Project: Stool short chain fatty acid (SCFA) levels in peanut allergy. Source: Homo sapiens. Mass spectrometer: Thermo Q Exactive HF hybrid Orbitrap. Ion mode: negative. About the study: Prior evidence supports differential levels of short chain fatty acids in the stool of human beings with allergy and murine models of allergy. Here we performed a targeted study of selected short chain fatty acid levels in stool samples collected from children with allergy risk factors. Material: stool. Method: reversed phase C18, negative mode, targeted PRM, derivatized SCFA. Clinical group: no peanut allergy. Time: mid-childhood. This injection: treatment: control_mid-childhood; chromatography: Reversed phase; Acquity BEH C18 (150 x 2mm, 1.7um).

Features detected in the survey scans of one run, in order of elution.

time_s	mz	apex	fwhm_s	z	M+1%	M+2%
465	189.1129	1.0e4	25	-	-	-
465	318.9527	6.8e3	63	-	-	-
465	271.9023	5.3e3	6	-	-	-
465	226.8999	5.0e3	6	-	-	-
466	434.1941	1.4e4	3	-	-	-
466	288.9151	4.8e3	2	-	-	-
466	182.9212	1.1e4	5	-	-	-
466	497.1902	9.4e3	2	-	-	-
466	193.0503	8.0e3	6	-	-	-
466	470.1708	7.7e3	2	-	-	-
466	492.8066	5.2e3	7	-	-	-
467	166.0139	4.9e3	7	-	-	-
467	165.9301	4.5e3	4	-	-	-
467	324.8828	9.2e3	65	-	-	-
467	222.0020	4.9e3	3	-	-	-
467	180.9292	1.1e4	14	-	-	-
467	363.8765	4.6e3	5	-	-	-
467	174.9140	2.4e4	12	-	-	-
467	168.0021	7.5e3	61	-	-	-
467	420.8605	5.3e3	9	-	-	-
467	240.9031	4.7e3	11	-	-	-
467	345.8648	4.7e3	2	-	-	-
468	390.8752	1.2e4	64	-	-	-
468	295.9058	4.9e3	6	-	-	-
468	209.9189	6.9e3	64	-	-	-
468	185.9684	6.3e3	4	-	-	-
468	196.9467	9.2e3	14	-	-	-
468	287.9132	5.1e3	6	-	-	-
468	156.9869	5.0e3	3	-	-	-
468	402.8995	4.8e3	6	-	-	-
469	171.0195	5.9e3	14	-	-	-
469	433.8376	5.0e3	15	-	-	-
469	235.8612	1.2e4	12	-	-	-
469	324.9431	6.4e3	25	-	-	-
469	192.9707	5.1e3	13	-	-	-
469	248.8908	4.6e3	6	-	-	-
469	302.1826	1.0e4	3	-	-	-
469	377.8445	6.7e3	31	-	-	-
469	326.1882	5.8e3	2	-	-	-
470	180.8122	4.9e3	3	-	-	-
470	252.0992	8.3e3	2	-	-	-
470	294.9823	6.0e3	12	-	-	-
470	165.9300	4.6e3	10	-	-	-
471	348.8599	5.4e3	5	-	-	-
471	199.8991	8.0e3	2	-	-	-
471	392.8704	7.4e3	22	-	-	-
471	183.9127	5.8e3	11	-	-	-
471	188.8872	6.1e3	10	-	-	-
471	226.9007	5.0e3	3	-	-	-
471	492.8065	5.0e3	4	-	-	-
471	179.0708	4.6e3	3	-	-	-
471	254.9419	4.7e3	17	-	-	-
471	187.8884	4.5e3	6	-	-	-
472	308.1449	2.4e4	3	-	-	-
472	165.8938	8.8e3	14	-	-	-
472	411.8556	6.6e3	22	-	-	-
472	423.8438	5.1e3	10	-	-	-
472	354.8963	5.0e3	4	-	-	-
472	355.8938	4.5e3	4	-	-	-
472	199.8983	8.2e3	5	-	-	-
472	158.0145	5.0e3	5	-	-	-
472	339.9118	8.2e3	24	-	-	-
473	343.0901	1.5e4	3	-	-	-
473	296.1084	9.1e3	3	-	-	-
473	250.1028	9.0e3	3	-	-	-
473	305.1260	5.8e3	2	-	-	-
473	316.0710	5.7e3	2	-	-	-
473	313.0988	5.1e3	2	-	-	-
473	246.8867	1.9e4	62	-	-	-
473	288.9150	4.6e3	6	-	-	-
473	434.8739	4.5e3	8	-	-	-
473	182.9213	9.6e3	5	-	-	-
474	245.1607	9.0e3	37	-	-	-
474	293.0898	7.1e3	3	-	-	-
474	196.9436	5.0e3	13	-	-	-
474	247.0840	1.1e4	3	-	-	-
474	336.1209	8.9e3	3	-	-	-
474	166.0140	5.5e3	6	-	-	-
474	237.9077	4.6e3	5	-	-	-
474	174.9971	2.2e4	4	-	-	-
474	384.8757	5.1e3	12	-	-	-
475	261.8513	1.2e4	42	-	-	-
475	202.1164	6.8e3	10	-	-	-
475	168.9197	6.1e3	11	-	-	-
475	365.2188	5.5e3	3	-	-	-
475	300.9197	5.1e3	3	-	-	-
475	436.8780	1.6e4	134	-	-	-
475	290.9496	5.8e3	26	-	-	-
475	308.9076	5.1e3	8	-	-	-
475	460.8577	5.1e3	12	-	-	-
475	334.8812	5.1e3	6	-	-	-
475	168.9233	5.1e3	5	-	-	-
475	366.8880	6.0e3	7	-	-	-
476	301.0311	6.4e3	16	-	-	-
476	453.9273	4.9e3	11	-	-	-
476	338.0097	4.7e3	2	-	-	-
476	321.0668	2.6e4	3	1	19	-
476	223.0916	1.4e4	3	-	-	-
476	223.0952	1.2e4	9	-	-	-
476	266.9482	7.6e3	3	-	-	-
476	328.9477	5.3e3	3	-	-	-
476	173.9958	1.9e4	3	-	-	-
476	332.0894	1.6e4	3	-	-	-
476	182.9212	1.2e4	3	-	-	-
476	184.0246	1.1e4	4	-	-	-
476	349.0796	1.0e4	4	-	-	-
476	242.0340	5.9e3	4	-	-	-
476	160.8414	4.9e3	14	-	-	-
476	401.9263	1.3e4	71	-	-	-
476	206.0069	1.0e4	3	-	-	-
476	429.8604	9.3e3	65	-	-	-
476	210.9292	5.1e3	2	-	-	-
476	201.0151	4.8e3	2	-	-	-
477	175.9928	6.7e3	3	-	-	-
477	172.9292	5.4e3	18	-	-	-
477	385.8807	5.0e3	4	-	-	-
477	193.0866	1.1e4	3	-	-	-
477	354.0714	8.3e3	2	-	-	-
477	274.9608	6.1e3	63	-	-	-
477	243.0109	6.1e3	13	-	-	-
477	441.8934	5.3e3	13	-	-	-
477	316.9066	5.2e3	5	-	-	-
477	183.9127	5.0e3	4	-	-	-
477	292.8709	4.9e3	4	-	-	-
477	167.0708	4.9e3	13	-	-	-
477	356.9246	4.6e3	6	-	-	-
478	220.0727	1.3e4	3	-	-	-
478	437.8491	1.3e4	66	-	-	-
478	329.8391	7.9e3	32	-	-	-
478	475.8607	4.9e3	7	-	-	-
478	174.9153	1.7e4	4	-	-	-
478	235.8633	9.4e3	5	-	-	-
478	469.9139	8.0e3	60	-	-	-
478	295.8821	5.9e3	3	-	-	-
478	308.9076	5.7e3	3	-	-	-
478	158.0145	5.4e3	3	-	-	-
478	323.9387	4.6e3	12	-	-	-
478	309.8570	9.1e3	35	-	-	-
478	194.9664	4.6e3	6	-	-	-
478	162.8384	4.8e3	4	-	-	-
479	237.9078	5.3e3	5	-	-	-
479	185.0814	1.7e4	6	-	-	-
479	241.8922	5.7e3	10	-	-	-
479	380.9236	5.2e3	24	-	-	-
479	156.8946	5.1e3	3	-	-	-
479	253.0696	5.1e3	3	-	-	-
480	235.9906	1.3e4	10	-	-	-
480	323.0793	1.2e4	2	-	-	-
480	314.8745	9.9e3	28	-	-	-
480	234.9343	7.9e3	4	-	-	-
480	185.9157	6.3e3	33	-	-	-
480	290.8740	5.7e3	33	-	-	-
480	163.8968	2.1e4	29	-	-	-
480	330.8997	1.8e4	64	-	-	-
480	259.9097	1.6e4	66	-	-	-
480	248.0679	1.1e4	3	-	-	-
480	199.8991	9.7e3	9	-	-	-
480	160.9348	8.0e3	16	-	-	-
480	216.9666	6.3e3	23	-	-	-
480	433.8375	4.8e3	4	-	-	-
480	312.9358	9.5e3	15	-	-	-
480	411.8555	5.5e3	3	-	-	-
481	182.9213	9.2e3	4	-	-	-
481	276.9226	5.2e3	4	-	-	-
481	326.1882	8.8e3	3	-	-	-
481	361.1513	5.4e3	3	-	-	-
481	151.0393	4.7e3	19	-	-	-
481	277.1847	8.9e3	27	-	-	-
482	174.9137	2.5e4	6	-	-	-
482	168.0297	1.2e4	26	-	-	-
482	159.1020	8.4e3	12	-	-	-
482	427.9890	2.3e4	5	-	-	-
482	307.8911	1.5e4	8	-	-	-
483	355.0661	1.9e4	2	-	-	-
484	323.0848	2.6e4	4	-	-	-
484	298.9440	2.5e4	48	-	-	-
484	332.0272	2.2e4	4	-	-	-
484	368.0350	2.1e4	3	-	-	-
484	436.0225	2.1e4	5	-	-	-
485	174.9149	2.5e4	4	-	-	-
485	317.0041	1.9e4	5	-	-	-
485	396.8918	2.4e4	7	-	-	-
485	250.9649	2.1e4	3	-	-	-
485	209.1121	1.6e4	4	-	-	-
485	260.0626	2.5e4	2	-	-	-
485	170.9849	2.2e4	68	-	-	-
485	343.8677	1.9e4	2	-	-	-
485	444.1282	1.9e4	2	-	-	-
485	244.9856	1.9e4	4	-	-	-
485	442.8949	1.8e4	5	-	-	-
486	235.9915	1.3e4	4	-	-	-
486	256.9555	2.4e4	5	-	-	-
486	420.8421	2.1e4	5	-	-	-
486	217.8657	1.6e4	3	-	-	-
486	305.9181	1.5e4	3	-	-	-
486	230.8871	1.4e4	3	-	-	-
486	495.8475	1.3e4	1	-	-	-
486	199.8987	1.1e4	3	-	-	-
486	176.8168	1.8e4	3	-	-	-
486	208.0726	1.8e4	1	-	-	-
